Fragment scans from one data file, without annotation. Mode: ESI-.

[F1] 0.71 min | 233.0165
123.0415 | 1000; 153.0512 | 423; 214.9125 | 348; 196.8965 | 273; 59.0108 | 53; 79.9548 | 53; 76.9735 | 21; 80.9616 | 21; 154.9420 | 21; 57.9785 | 10; 96.9572 | 10; 106.0451 | 10

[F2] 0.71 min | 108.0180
65.9983 | 1000; 40.0214 | 556; 41.0154 | 45

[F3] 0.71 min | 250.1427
250.1459 | 1000; 131.0604 | 461; 159.0561 | 115; 235.1229 | 36; 234.1172 | 23; 220.1486 | 10; 205.1260 | 8; 130.0521 | 6; 147.0541 | 6; 211.0171 | 6; 220.0986 | 6

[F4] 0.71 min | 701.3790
339.2026 | 1000; 325.1876 | 56; 687.3697 | 34; 339.1819 | 33; 353.2020 | 23; 325.1649 | 11; 338.1388 | 11; 448.2524 | 11; 673.4848 | 11; 699.1426 | 11

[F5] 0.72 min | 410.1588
325.1813 | 1000; 96.9585 | 101; 326.1865 | 87; 61.9854 | 36; 183.0131 | 14; 324.1701 | 14

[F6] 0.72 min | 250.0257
131.0598 | 1000; 235.1175 | 292; 159.0536 | 194; 234.1096 | 72; 220.1454 | 55; 205.1250 | 30

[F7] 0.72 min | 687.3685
687.3742 | 1000; 339.1949 | 516; 325.1827 | 346; 311.1640 | 9; 326.1980 | 6; 338.1234 | 6

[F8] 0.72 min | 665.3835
339.1975 | 1000; 325.1801 | 795

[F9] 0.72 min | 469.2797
469.2839 | 1000; 96.9561 | 17; 325.1801 | 11; 397.2120 | 7

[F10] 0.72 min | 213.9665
134.0048 | 1000; 150.0019 | 163; 57.9745 | 154; 213.9704 | 23

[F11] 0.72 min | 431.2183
339.1964 | 1000; 431.2203 | 568; 165.0511 | 55; 96.9559 | 33; 311.1704 | 27; 59.0120 | 25; 289.0468 | 15; 183.0076 | 15

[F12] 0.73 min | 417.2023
417.2072 | 1000; 289.0477 | 46; 290.0599 | 24
